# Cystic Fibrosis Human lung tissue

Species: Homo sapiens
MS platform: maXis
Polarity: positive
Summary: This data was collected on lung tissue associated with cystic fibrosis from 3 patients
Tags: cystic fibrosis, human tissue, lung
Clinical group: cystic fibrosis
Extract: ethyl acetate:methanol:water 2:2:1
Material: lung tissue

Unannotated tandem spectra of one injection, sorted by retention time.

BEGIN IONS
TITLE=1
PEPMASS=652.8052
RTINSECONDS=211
652.8048 100
544.2115 16
415.1632 11
389.2390 7
332.1224 8
277.1575 6
276.1581 8
244.1323 13
226.1175 9
213.0848 10
147.1152 8
130.1032 7
130.0858 8
129.1035 37
END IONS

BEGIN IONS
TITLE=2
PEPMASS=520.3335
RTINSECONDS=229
520.3320 75
505.3120 5
504.3087 33
503.3059 100
460.2781 2
459.2763 6
415.2514 2
353.2110 3
309.1886 4
265.1642 6
221.1367 9
177.1123 13
133.0859 17
127.0858 3
END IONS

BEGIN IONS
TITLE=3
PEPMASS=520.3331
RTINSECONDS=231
520.3322 56
505.3134 5
504.3098 20
503.3068 100
459.2755 5
371.2173 3
353.2191 3
309.1884 3
265.1654 7
221.1386 7
185.0916 2
178.1166 2
177.1123 13
133.0874 22
END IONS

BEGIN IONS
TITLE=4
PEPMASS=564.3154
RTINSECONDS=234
559.6006 26
547.3345 70
492.7885 24
413.2065 39
409.2067 33
373.1636 33
341.1843 25
262.1369 44
240.1340 33
215.1367 28
213.0863 42
147.1125 57
133.0885 48
129.1019 100
END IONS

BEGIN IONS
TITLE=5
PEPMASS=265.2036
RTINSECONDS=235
265.2035 100
256.1965 3
245.1810 3
244.1797 48
235.1743 12
215.1760 1
214.1689 2
207.1603 6
206.1716 5
205.1625 2
198.1562 15
157.1006 1
126.0924 2
107.0865 2
END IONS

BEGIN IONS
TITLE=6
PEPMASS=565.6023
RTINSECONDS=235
565.6019 100
548.3348 16
547.3303 77
537.3007 6
409.2058 8
262.1408 10
240.1299 12
226.1196 9
213.0855 12
201.0839 6
177.1129 9
147.1122 8
133.0863 27
129.1025 27
END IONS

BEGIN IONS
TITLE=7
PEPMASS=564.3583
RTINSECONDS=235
564.3585 100
549.3339 7
548.3341 23
547.3312 94
353.2174 7
265.1636 6
262.1376 9
240.1338 8
226.1177 8
221.1367 8
213.0861 11
177.1116 19
133.0857 12
129.1019 25
END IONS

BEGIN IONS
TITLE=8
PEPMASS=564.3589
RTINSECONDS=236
564.3587 100
549.3376 7
548.3370 28
547.3328 64
520.2770 7
459.2772 6
265.1629 7
262.1411 6
245.0749 7
226.1526 7
226.1169 8
177.1126 7
133.0848 13
129.1022 19
END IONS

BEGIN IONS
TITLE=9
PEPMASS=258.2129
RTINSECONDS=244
258.2134 100
253.1941 2
249.2082 2
183.1169 2
135.1155 2
121.1001 2
100.1134 5
98.0977 3
END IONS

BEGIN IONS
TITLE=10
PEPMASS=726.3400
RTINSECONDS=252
726.3404 100
545.2112 11
544.2036 12
423.2242 5
415.1611 9
294.1803 11
258.1446 7
244.1262 15
240.1331 14
237.1224 7
226.1187 18
213.0865 7
130.1048 5
129.1020 71
END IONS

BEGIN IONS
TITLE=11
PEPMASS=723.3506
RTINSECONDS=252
723.3519 20
657.2760 14
544.2109 30
516.2159 16
470.2281 13
415.1639 24
344.1231 13
294.1821 31
265.1151 16
244.1321 26
240.1314 39
237.1225 13
226.1187 30
129.1024 100
END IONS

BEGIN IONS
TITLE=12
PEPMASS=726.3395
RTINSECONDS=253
726.3400 100
723.3555 7
659.3013 4
657.2955 5
545.2075 6
544.2046 9
415.1657 5
344.1258 5
294.1814 18
244.1306 8
243.1360 4
240.1340 9
226.1208 4
129.1033 34
END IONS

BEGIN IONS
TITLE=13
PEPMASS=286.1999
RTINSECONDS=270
286.1993 100
227.1263 18
END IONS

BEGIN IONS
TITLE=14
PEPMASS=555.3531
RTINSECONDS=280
555.3537 57
547.8438 13
547.3423 40
546.8389 100
538.8249 9
538.3314 15
287.1793 8
243.1534 10
221.1361 13
199.1256 8
177.1116 22
133.0864 37
124.0816 16
102.0679 7
END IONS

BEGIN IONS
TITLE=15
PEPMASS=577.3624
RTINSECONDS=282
577.3658 100
569.8528 21
569.3574 47
568.8520 90
560.8453 8
560.3428 17
309.1915 8
295.6896 8
265.1606 10
221.1375 16
177.1122 20
133.0863 41
131.0703 9
102.0689 8
END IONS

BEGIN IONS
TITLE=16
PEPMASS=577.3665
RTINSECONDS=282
577.3662 100
569.8538 24
569.3547 58
568.8544 83
560.3373 16
309.1906 6
265.1638 8
243.1496 9
221.1379 11
177.1132 25
146.0941 7
133.0862 71
124.0810 15
102.0672 19
END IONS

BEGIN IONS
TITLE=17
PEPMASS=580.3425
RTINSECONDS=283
580.3474 16
578.3691 66
577.8673 69
577.3658 100
569.8553 55
569.3520 63
568.8534 74
560.3403 20
317.7010 11
265.1664 16
221.1385 27
177.1112 27
134.0898 14
133.0860 56
END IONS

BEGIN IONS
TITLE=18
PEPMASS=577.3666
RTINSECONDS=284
577.3638 100
569.8577 27
569.3517 46
568.8544 61
560.3349 20
546.8339 8
295.6919 8
265.1627 8
221.1376 13
177.1116 24
175.0972 9
133.0862 50
124.0816 14
102.0663 19
END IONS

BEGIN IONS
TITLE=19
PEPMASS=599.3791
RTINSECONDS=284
599.3788 100
593.3546 11
591.8697 11
591.3682 47
590.8667 64
583.8496 6
265.1640 7
221.1376 7
177.1127 15
155.0981 8
146.0934 6
133.0861 24
124.0807 8
102.0656 6
END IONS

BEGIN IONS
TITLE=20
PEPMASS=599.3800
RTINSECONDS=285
599.3800 100
592.3687 5
591.8664 11
591.3681 36
590.8663 57
582.3478 9
296.1871 6
295.6889 8
177.1118 19
155.0969 6
146.0940 5
133.0869 43
124.0809 10
102.0684 16
END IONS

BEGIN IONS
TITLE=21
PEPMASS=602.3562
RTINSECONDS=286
600.3796 44
599.8806 72
599.3789 100
592.3652 18
591.8696 39
591.3661 59
590.8676 87
582.8590 16
582.3467 14
221.1353 12
199.1277 11
177.1124 29
133.0859 51
102.0674 19
END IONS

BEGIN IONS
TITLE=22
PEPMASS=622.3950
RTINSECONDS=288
622.3927 41
613.8762 20
613.3803 55
612.8774 100
604.3625 12
317.7065 7
221.1362 16
177.1135 36
155.0995 9
146.0951 8
134.0884 7
133.0868 86
124.0800 23
102.0694 25
END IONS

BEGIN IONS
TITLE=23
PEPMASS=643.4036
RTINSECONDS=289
643.4073 100
636.3938 3
635.8936 7
635.3930 20
634.8924 30
626.8763 3
333.0615 8
221.1398 4
177.1116 11
155.0993 5
146.0941 4
133.0861 25
124.0817 4
102.0664 5
END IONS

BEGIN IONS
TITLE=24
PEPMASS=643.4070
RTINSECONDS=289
643.4075 100
636.3939 4
635.8950 10
635.3953 26
634.8924 30
626.3738 4
333.0630 3
221.1385 6
177.1129 17
175.0942 4
155.0975 4
133.0868 42
124.0808 9
102.0671 8
END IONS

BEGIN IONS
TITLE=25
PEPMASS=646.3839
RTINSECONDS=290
646.3786 7
644.4068 42
643.9092 56
643.4055 100
635.8919 14
635.3941 28
634.8921 51
243.1495 10
221.1385 10
177.1103 13
146.0933 7
134.0870 7
133.0859 37
102.0685 6
END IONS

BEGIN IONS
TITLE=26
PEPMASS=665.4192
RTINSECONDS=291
665.4192 100
658.4149 4
657.9078 6
657.4069 11
656.9041 24
648.4001 3
252.1668 3
221.1399 5
177.1114 16
175.0974 4
155.0988 3
133.0866 29
124.0802 8
102.0671 8
END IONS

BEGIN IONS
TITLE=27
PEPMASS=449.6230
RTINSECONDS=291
438.2712 48
331.1963 11
314.8724 12
265.1641 31
243.1509 52
222.1370 12
221.1378 59
199.1244 51
177.1119 100
155.0980 31
146.0926 16
133.0865 61
124.0798 14
102.0685 14
END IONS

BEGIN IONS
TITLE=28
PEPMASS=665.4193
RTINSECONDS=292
665.4197 100
658.4053 3
657.9057 4
657.4070 13
656.9053 23
252.1623 2
221.1373 5
177.1115 17
155.0985 7
146.0942 6
133.0868 29
131.0700 3
124.0804 6
102.0669 8
END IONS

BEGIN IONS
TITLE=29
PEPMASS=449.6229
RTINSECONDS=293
438.2705 31
397.2429 15
295.6841 21
287.1780 14
265.1646 56
243.1481 57
222.1423 18
221.1373 71
199.1244 62
177.1119 95
155.0979 41
146.0942 19
133.0862 100
102.0672 26
END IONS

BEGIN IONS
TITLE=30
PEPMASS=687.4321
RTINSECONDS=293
687.4329 100
680.4266 3
679.9194 4
679.4166 16
678.9170 23
266.1690 3
177.1122 15
155.0984 7
146.0920 4
133.0856 29
131.0705 4
124.0807 6
111.0749 3
102.0675 6
END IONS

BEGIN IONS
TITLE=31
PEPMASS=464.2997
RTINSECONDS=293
453.2802 25
452.9471 50
353.2176 18
309.1898 14
265.1646 36
243.1514 57
221.1383 73
199.1244 49
177.1123 100
155.0989 27
146.0928 14
133.0864 91
124.0806 16
102.0683 21
END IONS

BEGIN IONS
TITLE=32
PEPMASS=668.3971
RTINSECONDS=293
668.3902 7
666.4191 30
665.9189 59
665.4155 100
658.4119 7
657.9077 11
657.4052 15
656.8995 23
243.1490 5
221.1375 7
177.1124 20
155.0965 7
133.0860 23
111.0720 6
END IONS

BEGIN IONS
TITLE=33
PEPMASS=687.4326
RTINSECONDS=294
687.4321 100
680.4146 4
679.9224 7
679.4212 19
678.9185 25
265.1642 4
221.1375 4
177.1128 13
155.0989 9
146.0937 3
133.0862 35
131.0717 3
124.0818 7
102.0679 7
END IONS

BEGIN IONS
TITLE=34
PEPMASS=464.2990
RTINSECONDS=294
458.9517 17
453.2822 31
452.9457 43
309.1888 19
295.6879 16
265.1641 56
243.1494 46
221.1370 73
199.1245 66
177.1129 100
155.0981 29
133.0866 86
124.0815 18
102.0689 21
END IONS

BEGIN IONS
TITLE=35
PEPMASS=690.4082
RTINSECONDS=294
690.4106 10
688.4356 46
687.9322 81
687.4319 100
679.9167 10
679.4200 25
678.9188 32
221.1361 11
177.1132 14
155.0962 12
134.0903 9
133.0854 49
124.0815 7
102.0690 10
END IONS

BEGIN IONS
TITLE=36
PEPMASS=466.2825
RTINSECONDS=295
453.2822 27
452.9473 18
397.2445 16
300.1903 15
265.1616 24
243.1496 36
221.1368 97
199.1243 77
177.1119 100
155.0982 34
146.0932 21
133.0863 63
124.0810 26
102.0686 16
END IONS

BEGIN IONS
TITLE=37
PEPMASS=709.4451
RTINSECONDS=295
709.4453 100
703.4098 3
701.9335 7
701.4308 13
700.9326 21
221.1380 4
177.1118 13
175.0981 3
155.0983 6
146.0929 3
134.0907 4
133.0860 24
124.0825 4
102.0677 4
END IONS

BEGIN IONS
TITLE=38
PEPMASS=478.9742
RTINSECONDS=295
473.2983 22
468.2927 11
467.9586 30
309.1881 13
270.8407 13
265.1652 31
243.1508 50
221.1372 78
199.1245 38
177.1121 87
155.0982 27
133.0863 100
124.0807 22
102.0679 28
END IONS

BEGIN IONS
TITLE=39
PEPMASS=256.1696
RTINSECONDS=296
168.0895 20
167.0873 100
166.0770 10
165.0706 24
153.0659 3
152.0629 28
END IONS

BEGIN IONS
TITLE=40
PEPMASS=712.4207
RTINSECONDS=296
712.4208 7
710.4485 32
709.9479 74
709.4445 100
702.4462 4
701.9402 10
701.4335 12
700.9297 14
295.6878 4
252.1623 4
221.1388 8
177.1115 17
155.0999 6
133.0859 32
END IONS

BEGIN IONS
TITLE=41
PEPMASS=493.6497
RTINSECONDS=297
488.3063 24
487.9741 49
482.9680 22
482.2985 65
309.1902 17
265.1638 34
243.1515 61
221.1384 83
199.1245 49
177.1122 99
155.0987 29
133.0863 100
124.0807 19
102.0678 33
END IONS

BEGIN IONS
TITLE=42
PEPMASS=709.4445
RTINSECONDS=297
709.4440 100
702.9265 3
701.9337 3
701.4395 13
700.9279 19
221.1353 4
177.1111 15
175.0988 3
155.0990 6
146.0933 5
134.0890 3
133.0863 23
124.0813 5
102.0664 5
END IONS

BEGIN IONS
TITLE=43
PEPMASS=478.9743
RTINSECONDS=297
473.3007 22
467.9534 33
397.2462 17
287.1749 23
265.1627 42
243.1502 63
221.1368 66
199.1249 63
177.1124 72
155.0984 26
146.0916 22
133.0860 100
124.0802 26
102.0680 16
END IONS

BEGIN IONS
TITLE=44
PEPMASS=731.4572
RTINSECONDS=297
731.4580 100
724.4518 4
723.9483 7
723.4391 6
722.9428 12
243.1506 4
221.1386 3
177.1120 17
168.1069 3
155.0985 7
146.0944 3
133.0862 24
124.0811 8
102.0674 6
END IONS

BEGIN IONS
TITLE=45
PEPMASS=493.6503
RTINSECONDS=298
488.3092 18
487.9743 23
482.2981 28
265.1636 29
243.1505 44
221.1378 64
199.1247 40
177.1113 89
155.0987 25
146.0928 17
133.0864 100
124.0812 28
111.0738 13
102.0685 32
END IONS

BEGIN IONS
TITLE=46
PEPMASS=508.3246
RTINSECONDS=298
503.3160 31
502.9832 47
502.6502 51
497.3081 54
496.9745 56
265.1649 26
243.1498 50
221.1375 60
199.1238 39
177.1123 100
155.0992 30
133.0865 89
124.0807 27
102.0684 25
END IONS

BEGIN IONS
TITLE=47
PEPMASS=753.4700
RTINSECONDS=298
753.4693 100
745.4541 6
744.9549 15
243.1466 4
221.1359 9
177.1113 21
175.0965 5
155.0997 9
146.0943 9
133.0865 38
124.0807 10
117.0911 4
111.0732 3
102.0676 4
END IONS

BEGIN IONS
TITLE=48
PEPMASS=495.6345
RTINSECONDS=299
488.3058 26
482.2971 26
309.1905 23
265.1644 36
243.1500 46
221.1369 72
199.1256 48
177.1115 94
168.1078 15
155.0989 30
146.0937 16
133.0858 100
124.0802 19
102.0681 27
END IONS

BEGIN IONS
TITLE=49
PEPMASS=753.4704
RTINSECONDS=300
753.4712 100
746.4697 4
745.9749 4
745.4602 13
744.9564 18
221.1359 6
199.1293 4
177.1115 21
175.0941 5
168.1059 4
155.0978 7
144.0744 4
133.0867 37
124.0795 8
END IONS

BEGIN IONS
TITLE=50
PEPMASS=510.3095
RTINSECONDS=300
503.3160 22
502.9833 48
497.3077 49
496.9734 46
309.1888 17
295.6880 16
265.1632 42
243.1495 29
221.1389 64
199.1243 34
177.1118 100
155.1003 18
133.0867 89
102.0681 32
END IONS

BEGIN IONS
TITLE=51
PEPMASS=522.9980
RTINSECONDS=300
517.9897 38
517.6575 71
517.3247 79
512.3165 29
511.9848 45
265.1648 30
243.1500 30
221.1379 49
199.1252 33
177.1118 82
155.0983 18
133.0867 100
124.0798 31
102.0683 29
END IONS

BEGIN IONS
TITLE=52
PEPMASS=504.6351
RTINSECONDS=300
502.9824 26
502.6513 46
497.3069 32
496.9742 57
353.2196 18
295.6922 25
265.1639 38
243.1495 48
221.1378 67
199.1235 47
177.1118 100
155.0990 38
133.0866 78
124.0807 21
END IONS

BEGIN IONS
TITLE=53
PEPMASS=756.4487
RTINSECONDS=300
756.4547 16
754.4708 68
753.9732 95
753.4694 100
746.4641 8
745.4606 8
744.9557 12
353.2131 11
265.1592 9
252.1623 8
177.1122 21
155.0995 16
133.0853 25
102.0656 8
END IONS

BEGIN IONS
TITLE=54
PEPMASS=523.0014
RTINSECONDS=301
518.3276 17
517.9940 22
517.6589 47
517.3244 57
512.3176 23
511.9830 44
265.1636 21
243.1494 23
221.1372 56
199.1255 25
177.1122 73
133.0865 100
124.0809 36
102.0680 36
END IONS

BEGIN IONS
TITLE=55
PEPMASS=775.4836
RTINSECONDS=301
775.4857 100
768.4826 4
767.9587 6
767.4700 11
766.9620 7
221.1380 11
178.1123 3
177.1125 19
175.0955 4
166.0911 4
134.0919 5
133.0859 19
124.0819 5
102.0662 4
END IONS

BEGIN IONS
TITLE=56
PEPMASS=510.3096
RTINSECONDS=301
503.3183 20
502.9817 44
497.3085 63
496.9723 46
309.1884 20
265.1628 50
243.1499 37
221.1375 69
199.1246 43
177.1122 100
155.0971 35
146.0940 23
133.0860 100
102.0679 24
END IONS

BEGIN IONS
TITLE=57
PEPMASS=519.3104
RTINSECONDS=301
517.6620 31
517.3237 49
511.9810 27
353.2170 21
270.8371 27
265.1640 43
243.1496 64
221.1380 48
199.1245 35
177.1120 100
155.0995 25
143.0829 30
133.0865 77
102.0678 31
END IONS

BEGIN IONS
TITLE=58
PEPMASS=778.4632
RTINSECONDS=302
776.4880 60
775.9860 92
775.4844 100
767.9709 12
767.4706 12
766.9715 17
265.1621 8
243.1557 10
221.1376 18
177.1112 29
133.0855 37
131.0704 14
124.0799 15
117.0932 9
END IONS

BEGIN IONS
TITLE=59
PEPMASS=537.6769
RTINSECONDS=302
532.6699 41
532.3361 53
532.0010 59
526.9940 17
526.6597 25
526.3245 34
243.1505 21
221.1379 34
177.1124 55
160.0431 18
143.0820 87
133.0861 100
124.0809 20
102.0678 37
END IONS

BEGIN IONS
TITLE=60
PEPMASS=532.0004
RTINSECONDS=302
518.1703 33
359.1331 6
309.1911 5
302.1190 7
265.1609 9
243.1505 9
221.1372 14
199.1247 9
177.1103 22
160.0435 13
143.0815 100
133.0859 23
124.0800 9
115.0508 6
END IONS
